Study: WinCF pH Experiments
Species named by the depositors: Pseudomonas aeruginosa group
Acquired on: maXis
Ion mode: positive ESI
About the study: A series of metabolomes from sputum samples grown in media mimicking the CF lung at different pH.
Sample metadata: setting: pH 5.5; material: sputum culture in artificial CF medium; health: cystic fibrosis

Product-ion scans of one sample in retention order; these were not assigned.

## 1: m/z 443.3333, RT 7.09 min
(95.086 8) | (115.998 7) | (119.083 8) | (123.122 11) | (127.079 10) | (133.101 7) | (136.087 10) | (142.949 9) | (143.992 10) | (153.091 12) | (163.155 8) | (164.919 7) | (169.039 7) | (176.993 9) | (177.125 8) | (243.100 11) | (264.276 10) | (273.780 8) | (281.790 8) | (283.257 8) | (286.234 8) | (297.318 8) | (317.147 7) | (355.221 9) | (374.701 10) | (375.244 8) | (387.295 8) | (443.338 100)

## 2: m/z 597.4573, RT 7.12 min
(119.083 10) | (133.084 11) | (135.085 10) | (137.130 7) | (171.009 7) | (201.760 7) | (205.094 9) | (239.233 8) | (240.036 8) | (243.181 10) | (270.315 100) | (271.316 12) | (296.335 7) | (301.138 23) | (301.283 7) | (302.136 7) | (313.285 8) | (319.225 7) | (321.246 7) | (337.197 7) | (338.223 7) | (347.213 7) | (374.328 8) | (400.288 7) | (459.251 7) | (493.255 7) | (510.204 8) | (597.464 12)

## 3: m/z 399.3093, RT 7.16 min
(97.103 9) | (111.116 9) | (119.088 9) | (121.066 16) | (131.049 10) | (135.004 11) | (156.138 8) | (161.022 8) | (171.118 12) | (173.029 8) | (177.119 9) | (182.082 9) | (184.073 22) | (190.166 9) | (217.101 11) | (269.048 11) | (270.321 10) | (274.899 10) | (284.292 10) | (296.307 11) | (297.146 9) | (311.315 9) | (323.901 10) | (327.276 9) | (363.307 11) | (364.345 9) | (381.398 9) | (399.306 100)

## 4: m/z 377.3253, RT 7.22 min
(95.088 45) | (118.060 61) | (136.058 74) | (142.121 52) | (147.090 57) | (149.028 77) | (151.098 58) | (161.057 59) | (177.104 75) | (181.080 52) | (182.093 51) | (184.075 57) | (189.172 46) | (196.105 47) | (209.038 62) | (211.150 57) | (243.209 51) | (251.055 52) | (259.166 52) | (277.125 100) | (279.018 45) | (287.225 60) | (294.282 47) | (333.273 61) | (336.157 47) | (355.218 49) | (357.270 46) | (361.211 46)

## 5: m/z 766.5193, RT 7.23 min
(105.067 9) | (140.123 11) | (184.073 100) | (184.815 10) | (185.068 24) | (186.071 10) | (299.306 9) | (312.319 10) | (312.681 12) | (317.211 9) | (342.304 10) | (353.272 10) | (366.131 12) | (371.173 9) | (377.306 10) | (399.345 9) | (409.281 10) | (410.191 10) | (423.428 9) | (427.089 10) | (427.171 10) | (430.384 9) | (467.369 22) | (469.388 11) | (589.484 11) | (590.482 10) | (648.419 9) | (763.556 13)

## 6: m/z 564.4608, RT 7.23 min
(49.044 17) | (111.049 16) | (119.023 16) | (119.087 22) | (128.137 15) | (133.063 16) | (140.140 15) | (193.099 16) | (235.966 13) | (270.278 23) | (270.316 12) | (271.288 31) | (288.291 12) | (295.258 15) | (308.286 12) | (309.190 13) | (321.224 14) | (322.008 13) | (343.220 12) | (344.215 13) | (398.412 13) | (421.120 13) | (423.346 12) | (465.242 12) | (523.094 14) | (556.128 13) | (562.463 15) | (564.457 100)

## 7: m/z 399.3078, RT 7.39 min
(109.100 16) | (123.120 17) | (124.995 29) | (126.091 20) | (128.105 13) | (141.882 14) | (149.059 15) | (156.183 15) | (172.137 16) | (179.181 15) | (182.993 13) | (184.074 28) | (185.080 15) | (201.046 15) | (212.200 17) | (246.984 14) | (279.127 14) | (286.862 13) | (311.294 45) | (312.290 28) | (313.199 13) | (339.233 13) | (344.998 14) | (352.272 16) | (366.371 15) | (382.416 15) | (397.314 18) | (399.308 100)

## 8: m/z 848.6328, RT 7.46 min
(124.995 9) | (128.151 7) | (133.085 14) | (161.115 7) | (177.116 21) | (179.221 6) | (184.073 100) | (185.077 12) | (222.141 7) | (237.128 8) | (265.140 7) | (265.279 7) | (283.019 7) | (283.194 7) | (285.101 7) | (285.282 12) | (307.160 6) | (323.902 7) | (329.299 11) | (330.338 9) | (487.172 8) | (497.276 7) | (506.494 8) | (567.454 7) | (611.475 7) | (684.596 7) | (794.611 7) | (848.634 17)

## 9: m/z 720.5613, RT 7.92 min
(124.998 7) | (133.078 3) | (141.166 3) | (151.135 4) | (184.074 100) | (184.116 5) | (185.076 12) | (197.195 3) | (251.096 4) | (311.260 4) | (366.307 4) | (393.292 3) | (577.513 7) | (578.533 3) | (583.242 3) | (659.299 11) | (661.297 4) | (713.081 3) | (720.557 7)

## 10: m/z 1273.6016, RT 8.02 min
(366.166 5) | (367.136 7) | (391.099 7) | (422.260 6) | (582.246 5) | (609.300 5) | (614.487 5) | (616.267 5) | (631.574 5) | (632.459 6) | (634.790 10) | (635.487 9) | (636.204 7) | (636.264 6) | (636.555 5) | (637.305 100) | (637.479 6) | (638.162 5) | (638.306 47) | (638.929 5) | (639.310 14) | (639.482 5) | (639.651 6) | (640.274 6) | (640.319 12) | (820.252 5) | (1076.950 6) | (1089.590 5)

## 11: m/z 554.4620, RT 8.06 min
(61.046 12) | (117.086 8) | (125.129 15) | (127.151 8) | (128.152 9) | (133.086 100) | (134.085 15) | (139.146 10) | (141.167 11) | (164.924 11) | (168.064 9) | (175.090 9) | (177.112 33) | (219.053 11) | (223.071 13) | (223.165 9) | (239.162 10) | (270.308 9) | (299.306 9) | (327.210 8) | (328.205 8) | (355.072 14) | (356.053 9) | (359.023 8) | (397.418 13) | (412.158 11) | (419.173 9) | (516.342 8)

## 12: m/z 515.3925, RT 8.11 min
(97.101 6) | (119.123 6) | (121.062 8) | (130.052 9) | (133.082 19) | (167.094 6) | (184.068 7) | (185.086 6) | (186.082 6) | (197.156 7) | (249.210 7) | (264.199 7) | (270.289 6) | (271.182 11) | (273.093 7) | (298.299 5) | (301.125 7) | (329.150 5) | (329.251 6) | (330.102 6) | (331.208 7) | (333.206 7) | (363.334 6) | (385.365 5) | (387.237 6) | (394.341 6) | (513.569 13) | (515.394 100)

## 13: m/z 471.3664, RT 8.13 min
(105.067 4) | (115.114 5) | (143.106 4) | (161.042 4) | (184.985 7) | (188.162 4) | (189.127 6) | (198.117 4) | (201.035 5) | (213.070 5) | (291.724 5) | (295.197 4) | (298.031 7) | (301.304 4) | (335.225 4) | (345.197 5) | (349.244 4) | (382.390 6) | (387.255 6) | (406.296 4) | (419.214 4) | (427.340 6) | (433.344 5) | (447.266 4) | (465.011 4) | (468.507 4) | (468.868 4) | (471.365 100)

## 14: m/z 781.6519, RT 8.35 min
(117.125 4) | (124.997 4) | (146.982 3) | (184.074 100) | (185.071 8) | (246.144 4) | (248.072 4) | (249.247 4) | (254.189 4) | (282.298 4) | (339.282 4) | (381.298 6) | (385.230 27) | (386.237 6) | (387.283 4) | (421.679 4) | (423.344 71) | (423.428 6) | (424.302 6) | (424.348 27) | (424.406 4) | (425.112 5) | (425.354 7) | (429.153 4) | (498.335 4) | (548.513 3) | (598.489 5) | (601.503 5)

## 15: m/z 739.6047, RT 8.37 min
(184.072 5) | (381.297 100) | (382.301 24) | (383.307 4) | (385.233 17) | (386.234 3) | (599.501 4)

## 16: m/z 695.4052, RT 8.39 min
(128.067 14) | (138.048 33) | (138.079 18) | (145.053 15) | (163.057 17) | (168.060 36) | (184.074 33) | (186.075 29) | (204.086 100) | (205.086 31) | (294.155 15) | (316.135 14) | (333.271 29) | (335.217 17) | (335.315 14) | (336.255 17) | (337.230 15) | (366.137 52) | (381.296 33) | (474.721 14) | (474.808 14) | (512.185 26) | (512.214 14) | (518.505 18) | (536.500 30) | (553.515 23) | (692.513 19) | (692.586 17)

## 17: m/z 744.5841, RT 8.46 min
(149.023 5) | (184.073 41) | (247.132 4) | (363.253 6) | (364.254 3) | (385.235 100) | (386.238 11) | (605.550 3)

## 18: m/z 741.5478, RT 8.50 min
(104.106 6) | (106.060 8) | (112.874 8) | (125.002 7) | (149.022 33) | (182.082 7) | (184.072 100) | (204.076 7) | (247.135 41) | (265.140 15) | (282.268 8) | (300.121 8) | (308.306 7) | (321.128 6) | (341.356 8) | (363.252 29) | (364.259 12) | (364.330 8) | (370.315 6) | (385.231 26) | (386.246 7) | (421.288 7) | (558.500 7) | (600.505 18) | (600.543 13) | (600.962 8) | (682.475 8) | (684.462 7)

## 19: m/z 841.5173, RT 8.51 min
(118.980 4) | (127.099 6) | (144.123 4) | (148.085 4) | (157.195 5) | (162.113 3) | (184.073 100) | (185.076 4) | (204.081 4) | (204.104 4) | (211.069 4) | (267.043 4) | (350.360 4) | (385.228 8) | (388.720 5) | (457.348 4) | (465.302 3) | (477.211 4) | (477.384 5) | (479.271 14) | (479.355 4) | (480.266 17) | (499.360 4) | (579.578 4) | (644.714 4) | (780.582 5) | (839.628 4) | (839.653 4)

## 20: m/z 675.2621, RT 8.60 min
(100.119 10) | (109.103 12) | (141.163 12) | (156.009 11) | (177.109 10) | (185.145 13) | (225.224 11) | (226.203 12) | (277.218 10) | (279.167 11) | (280.257 10) | (314.282 11) | (325.285 10) | (336.135 10) | (357.311 11) | (375.825 10) | (377.325 10) | (389.327 12) | (399.241 11) | (407.139 52) | (408.136 16) | (409.138 15) | (427.360 10) | (598.222 12) | (654.286 11) | (665.102 10) | (673.324 11) | (675.261 100)

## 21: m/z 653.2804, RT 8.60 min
(99.028 18) | (132.105 13) | (140.149 13) | (147.112 13) | (149.030 15) | (189.166 13) | (204.081 14) | (233.150 13) | (279.087 12) | (293.202 12) | (299.684 12) | (311.089 14) | (328.057 12) | (329.095 15) | (340.291 13) | (347.120 14) | (353.007 20) | (361.347 15) | (385.242 17) | (387.142 16) | (410.167 15) | (541.161 70) | (597.221 100) | (598.224 58) | (599.212 20) | (600.210 17) | (627.130 13) | (653.283 51)

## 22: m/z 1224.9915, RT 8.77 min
(168.064 10) | (185.077 9) | (204.087 25) | (220.252 9) | (259.846 11) | (366.140 73) | (367.146 13) | (421.362 10) | (423.321 100) | (424.332 45) | (440.303 9) | (441.334 28) | (441.897 9) | (442.338 19) | (520.508 16) | (521.521 15) | (522.527 10) | (528.191 9) | (538.519 18) | (691.253 9) | (751.582 9) | (758.409 9) | (791.559 9) | (823.654 16) | (824.655 12) | (844.724 9) | (863.616 14) | (969.554 10)

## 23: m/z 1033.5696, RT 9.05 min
(109.101 62) | (110.107 29) | (127.110 25) | (127.126 24) | (128.115 14) | (176.224 13) | (311.144 19) | (335.174 22) | (393.338 16) | (400.129 15) | (407.118 18) | (410.469 63) | (411.311 20) | (411.383 53) | (411.429 14) | (411.468 18) | (412.191 13) | (412.417 15) | (412.490 13) | (413.265 100) | (413.381 25) | (414.274 74) | (415.188 18) | (512.191 14) | (621.304 48) | (622.310 22) | (643.295 48) | (659.293 16)

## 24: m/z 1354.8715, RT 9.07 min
(184.078 20) | (204.084 8) | (366.147 8) | (422.407 8) | (446.358 8) | (491.420 8) | (510.568 7) | (621.371 7) | (638.337 12) | (643.278 8) | (648.603 8) | (730.597 13) | (732.579 8) | (734.567 100) | (734.662 11) | (735.571 62) | (735.705 9) | (736.585 10) | (737.393 7) | (812.602 8) | (823.489 8) | (839.682 8) | (865.516 8) | (1205.231 10) | (1206.010 7) | (1216.845 10) | (1254.112 7) | (1286.908 7)

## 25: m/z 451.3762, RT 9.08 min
(95.070 34) | (121.095 32) | (121.846 37) | (137.132 32) | (167.086 47) | (187.075 42) | (219.085 40) | (226.251 33) | (226.287 52) | (227.236 49) | (230.146 49) | (240.276 35) | (244.273 40) | (254.285 90) | (258.280 45) | (268.298 54) | (283.260 35) | (286.306 44) | (298.288 49) | (312.284 43) | (355.177 47) | (398.436 32) | (403.319 35) | (404.290 56) | (436.482 53) | (448.380 44) | (449.201 37) | (451.372 100)

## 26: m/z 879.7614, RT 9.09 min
(97.052 7) | (135.119 6) | (178.163 6) | (184.073 53) | (256.091 6) | (257.138 6) | (260.166 5) | (263.174 6) | (283.020 9) | (302.170 6) | (341.172 5) | (431.351 7) | (444.499 5) | (449.340 6) | (451.375 100) | (451.474 6) | (452.381 29) | (453.379 5) | (487.392 7) | (518.499 6) | (556.521 8) | (577.496 12) | (577.528 9) | (605.549 11) | (621.293 7) | (621.326 12) | (722.479 6) | (761.602 6)

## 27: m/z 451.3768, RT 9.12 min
(91.055 27) | (111.040 28) | (123.082 34) | (125.060 23) | (128.115 34) | (151.176 30) | (184.197 28) | (198.223 54) | (202.217 24) | (221.138 26) | (225.153 33) | (230.249 33) | (254.280 100) | (277.701 29) | (278.218 29) | (282.311 22) | (286.310 27) | (289.149 23) | (294.320 31) | (296.304 23) | (296.342 28) | (305.170 28) | (333.313 23) | (403.180 30) | (404.278 23) | (404.346 28) | (407.257 35) | (436.491 43)

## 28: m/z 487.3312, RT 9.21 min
(97.097 20) | (120.970 16) | (165.121 14) | (220.039 16) | (240.269 17) | (263.085 18) | (264.270 14) | (271.037 15) | (286.301 17) | (299.264 17) | (302.087 14) | (319.144 55) | (320.159 23) | (329.214 17) | (346.165 15) | (361.180 13) | (375.206 100) | (376.214 27) | (377.211 21) | (378.952 14) | (389.283 13) | (396.264 15) | (397.266 14) | (402.258 15) | (432.268 25) | (432.995 15) | (435.273 16) | (466.473 13)

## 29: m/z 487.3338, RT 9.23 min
(121.068 10) | (123.164 9) | (133.071 18) | (145.096 11) | (148.865 9) | (155.010 11) | (160.087 11) | (187.135 8) | (195.815 9) | (211.156 14) | (262.112 8) | (263.085 11) | (263.090 10) | (281.303 8) | (319.143 44) | (319.187 16) | (320.154 15) | (321.252 13) | (350.316 13) | (375.207 100) | (376.209 41) | (376.245 12) | (377.223 9) | (431.251 11) | (431.326 10) | (444.399 9) | (469.470 9) | (485.429 10)

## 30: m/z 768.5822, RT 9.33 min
(125.003 11) | (127.086 7) | (128.162 7) | (131.070 8) | (144.107 8) | (145.995 6) | (164.003 10) | (183.897 7) | (184.073 100) | (185.073 18) | (186.094 7) | (191.008 6) | (195.001 10) | (260.166 6) | (286.330 8) | (350.240 7) | (359.272 8) | (381.341 7) | (404.326 8) | (411.234 7) | (441.299 6) | (442.297 6) | (512.194 7) | (627.525 9) | (628.545 6) | (709.511 6) | (765.546 7) | (766.591 7)

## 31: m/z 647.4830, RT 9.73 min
(98.071 15) | (113.063 19) | (123.124 15) | (124.090 16) | (125.086 19) | (165.114 20) | (166.098 40) | (167.103 15) | (168.114 27) | (177.109 15) | (183.111 18) | (202.099 15) | (217.160 16) | (226.925 14) | (251.087 15) | (333.266 16) | (335.218 25) | (338.253 17) | (354.399 15) | (387.730 15) | (391.238 22) | (391.268 15) | (395.376 15) | (445.373 17) | (491.358 17) | (643.661 16) | (645.599 23) | (647.487 100)

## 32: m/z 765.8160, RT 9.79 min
(58.060 5) | (154.133 5) | (164.006 9) | (164.030 6) | (178.171 5) | (184.075 100) | (185.078 16) | (186.075 7) | (245.228 5) | (251.093 5) | (286.175 6) | (286.316 5) | (288.199 10) | (454.511 6) | (461.468 5) | (479.541 5) | (480.511 78) | (480.573 5) | (481.520 14) | (482.524 7) | (510.569 7) | (522.592 9) | (523.607 6) | (524.594 5) | (625.519 6) | (725.504 6) | (762.602 5) | (763.588 5)

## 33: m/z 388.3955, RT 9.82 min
(121.067 9) | (123.122 23) | (149.031 12) | (153.098 13) | (178.164 11) | (179.099 13) | (203.069 11) | (207.126 8) | (214.221 10) | (218.187 12) | (231.125 12) | (232.105 6) | (235.082 10) | (249.116 7) | (269.068 11) | (273.182 7) | (274.083 10) | (274.310 8) | (277.735 7) | (306.154 9) | (306.280 11) | (317.226 7) | (334.182 8) | (347.195 10) | (347.288 10) | (350.120 12) | (388.395 100)

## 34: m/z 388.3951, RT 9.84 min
(58.945 6) | (123.030 12) | (123.117 8) | (133.065 13) | (133.995 9) | (134.062 9) | (147.094 9) | (149.027 13) | (149.136 11) | (151.142 7) | (161.013 8) | (162.099 8) | (167.051 7) | (214.987 7) | (247.157 6) | (271.166 8) | (272.136 7) | (286.308 6) | (325.325 10) | (328.196 8) | (329.176 10) | (332.336 10) | (341.203 7) | (345.273 9) | (348.145 5) | (371.892 5) | (373.365 7) | (388.396 100)

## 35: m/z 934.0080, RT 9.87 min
(140.065 7) | (165.117 7) | (169.107 7) | (225.088 7) | (255.212 8) | (259.165 7) | (285.918 8) | (297.758 7) | (315.219 7) | (377.285 7) | (397.324 7) | (438.484 8) | (452.327 7) | (452.466 8) | (454.501 100) | (455.325 7) | (455.501 49) | (456.514 14) | (487.427 7) | (506.465 8) | (508.282 7) | (510.568 28) | (511.556 14) | (522.597 44) | (523.606 19) | (614.470 7) | (685.535 8) | (931.782 7)

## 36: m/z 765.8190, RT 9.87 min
(117.087 9) | (164.011 15) | (182.022 6) | (184.075 100) | (184.107 6) | (185.078 25) | (185.157 7) | (186.078 10) | (188.111 6) | (219.160 6) | (282.146 6) | (285.320 6) | (287.203 8) | (288.189 8) | (379.296 6) | (391.482 7) | (395.350 6) | (467.412 6) | (469.383 6) | (480.515 54) | (481.520 11) | (482.531 7) | (508.560 6) | (522.606 13) | (605.571 6) | (607.547 6) | (762.587 8) | (763.599 7)

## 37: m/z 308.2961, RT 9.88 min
(97.048 16) | (97.091 11) | (105.066 16) | (133.106 11) | (134.105 12) | (141.064 12) | (149.118 8) | (151.081 11) | (166.100 13) | (172.116 15) | (175.089 6) | (184.087 8) | (201.140 16) | (207.123 14) | (213.105 8) | (213.125 8) | (234.093 13) | (247.172 12) | (248.091 11) | (263.238 9) | (280.901 5) | (294.055 7) | (306.148 13) | (308.296 100)

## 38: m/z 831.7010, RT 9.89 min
(119.080 4) | (125.000 4) | (166.058 4) | (184.075 100) | (184.112 6) | (185.076 13) | (208.140 5) | (314.880 5) | (317.123 4) | (349.242 6) | (350.272 5) | (351.203 5) | (351.252 4) | (352.311 4) | (360.061 4) | (361.295 5) | (397.363 4) | (435.391 4) | (438.506 8) | (470.368 4) | (480.527 5) | (508.340 4) | (510.552 4) | (522.594 24) | (523.594 8) | (634.600 5) | (670.636 6) | (671.646 4)

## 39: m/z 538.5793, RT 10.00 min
(119.082 15) | (148.853 14) | (153.098 14) | (241.884 14) | (252.261 15) | (254.280 27) | (255.282 16) | (264.269 15) | (264.304 15) | (267.017 13) | (268.297 15) | (270.318 22) | (282.312 36) | (284.297 20) | (287.326 21) | (298.306 18) | (315.139 14) | (357.135 17) | (480.473 13) | (492.553 31) | (493.542 17) | (518.559 19) | (520.542 22) | (520.576 20) | (528.184 13) | (535.534 16) | (536.614 100) | (536.669 14)

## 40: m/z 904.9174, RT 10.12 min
(97.065 6) | (173.110 5) | (177.114 6) | (196.854 7) | (258.152 5) | (260.143 6) | (286.989 6) | (335.235 5) | (335.945 6) | (434.174 6) | (454.548 6) | (467.374 5) | (510.550 11) | (521.031 5) | (522.595 100) | (522.692 7) | (522.709 6) | (523.243 5) | (523.600 56) | (524.407 6) | (524.596 17) | (533.372 5) | (538.593 6) | (557.450 6) | (603.520 7) | (605.546 5) | (782.563 6) | (902.800 6)

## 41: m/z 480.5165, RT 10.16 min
(105.037 8) | (113.099 7) | (119.095 6) | (128.071 13) | (142.924 7) | (164.091 7) | (168.100 6) | (172.116 6) | (194.098 8) | (199.171 9) | (214.255 7) | (217.087 6) | (221.236 7) | (223.070 7) | (229.116 7) | (254.253 6) | (256.270 20) | (261.184 7) | (267.297 6) | (268.302 6) | (294.344 6) | (324.367 9) | (343.217 7) | (373.310 6) | (408.386 9) | (445.444 6) | (463.521 7) | (480.515 100)

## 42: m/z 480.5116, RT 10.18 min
(98.027 9) | (98.092 7) | (118.088 7) | (137.137 9) | (149.093 8) | (164.799 10) | (167.112 7) | (177.164 7) | (209.196 7) | (223.069 7) | (226.251 7) | (242.289 7) | (254.282 9) | (256.268 23) | (257.273 10) | (270.312 8) | (286.299 8) | (286.323 8) | (343.109 7) | (356.057 7) | (393.339 7) | (395.259 8) | (414.943 7) | (433.239 7) | (447.420 8) | (478.510 7) | (478.564 8) | (480.512 100)

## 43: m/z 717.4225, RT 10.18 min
(97.073 18) | (123.092 13) | (125.075 13) | (151.113 13) | (161.974 15) | (184.073 20) | (193.163 14) | (230.119 14) | (272.177 13) | (277.211 14) | (364.179 13) | (376.364 13) | (443.113 13) | (443.707 14) | (476.356 15) | (483.515 14) | (497.281 100) | (497.344 14) | (498.286 60) | (498.354 19) | (499.281 19) | (522.599 36) | (575.509 35) | (576.511 38) | (577.491 13) | (577.603 15) | (605.311 14) | (605.542 17)

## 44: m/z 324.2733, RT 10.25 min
(99.014 17) | (112.021 8) | (113.027 4) | (120.045 4) | (120.994 3) | (126.035 4) | (126.064 4) | (127.050 5) | (128.047 5) | (136.122 4) | (177.138 4) | (180.111 7) | (186.237 3) | (211.098 5) | (221.138 4) | (225.132 6) | (235.204 6) | (235.231 5) | (239.082 5) | (261.833 3) | (266.203 4) | (273.097 4) | (283.191 4) | (284.302 5) | (322.184 4) | (322.259 4) | (322.309 4) | (324.272 100)

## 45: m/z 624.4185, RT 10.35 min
(111.120 12) | (121.104 13) | (161.120 13) | (177.112 12) | (252.275 12) | (264.260 16) | (264.305 15) | (265.281 14) | (277.217 12) | (325.244 12) | (353.269 13) | (439.197 25) | (440.256 14) | (495.263 92) | (496.273 33) | (496.398 12) | (510.560 14) | (520.586 22) | (551.325 100) | (552.326 75) | (554.343 15) | (559.482 12) | (607.392 44) | (608.399 16) | (609.384 16) | (620.730 14) | (622.032 17) | (622.590 15)

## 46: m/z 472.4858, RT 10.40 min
(95.088 16) | (104.968 12) | (124.083 15) | (132.103 12) | (142.159 10) | (151.127 15) | (170.199 10) | (203.027 12) | (213.159 12) | (218.192 10) | (220.072 12) | (253.268 14) | (254.275 11) | (277.145 11) | (312.161 11) | (328.313 12) | (339.116 12) | (383.416 10) | (387.248 13) | (395.356 12) | (412.323 10) | (413.272 15) | (432.425 11) | (433.385 12) | (470.144 12) | (470.250 14) | (470.380 23) | (472.487 100)

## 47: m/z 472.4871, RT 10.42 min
(104.973 8) | (109.097 6) | (123.043 6) | (124.084 8) | (157.126 6) | (169.125 6) | (174.093 6) | (185.789 6) | (187.155 8) | (194.192 6) | (203.072 7) | (215.269 7) | (217.778 6) | (234.089 7) | (248.191 7) | (248.244 6) | (293.230 7) | (359.182 8) | (367.422 6) | (425.374 7) | (427.308 7) | (427.348 6) | (432.430 6) | (455.459 8) | (469.371 11) | (470.374 7) | (470.432 6) | (472.489 100)

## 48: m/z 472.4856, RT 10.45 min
(98.059 11) | (108.049 14) | (112.105 12) | (113.062 13) | (124.088 10) | (135.078 12) | (148.984 10) | (151.088 9) | (157.096 10) | (158.957 11) | (162.047 9) | (183.119 9) | (205.874 13) | (276.173 9) | (279.190 10) | (288.171 11) | (289.184 10) | (294.694 9) | (306.188 9) | (306.282 10) | (320.992 9) | (430.278 9) | (469.546 20) | (470.271 9) | (470.380 13) | (470.452 9) | (470.524 21) | (472.489 100)

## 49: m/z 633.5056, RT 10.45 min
(115.083 20) | (124.083 19) | (150.095 26) | (161.014 17) | (167.042 20) | (233.053 26) | (233.150 18) | (243.112 18) | (264.266 28) | (266.179 17) | (306.216 20) | (321.227 22) | (335.191 19) | (355.356 17) | (362.364 24) | (364.922 19) | (381.251 19) | (425.393 24) | (473.388 21) | (482.526 20) | (515.935 19) | (523.469 20) | (523.575 19) | (595.366 20) | (630.205 21) | (631.489 79) | (631.586 19) | (633.502 100)

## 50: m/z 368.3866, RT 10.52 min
(59.071 14) | (123.122 12) | (140.149 15) | (152.147 16) | (166.160 14) | (168.985 12) | (171.110 13) | (186.923 17) | (213.118 13) | (256.265 65) | (257.259 13) | (266.280 15) | (270.269 20) | (271.282 18) | (272.170 12) | (280.297 14) | (281.301 23) | (282.311 14) | (284.290 20) | (298.324 20) | (307.338 13) | (324.320 22) | (324.370 15) | (337.072 15) | (340.262 16) | (351.365 13) | (351.392 12) | (368.388 100)

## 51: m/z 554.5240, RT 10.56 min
(114.133 4) | (121.101 6) | (153.037 3) | (155.020 4) | (181.177 4) | (247.245 4) | (252.268 29) | (253.274 8) | (254.282 8) | (264.269 100) | (265.271 21) | (266.285 6) | (268.292 4) | (270.281 16) | (271.283 9) | (282.284 19) | (282.315 7) | (283.263 4) | (283.287 6) | (283.319 5) | (298.313 5) | (311.293 14) | (312.299 3) | (511.562 5) | (518.498 4) | (538.533 4) | (552.549 4) | (552.604 9)
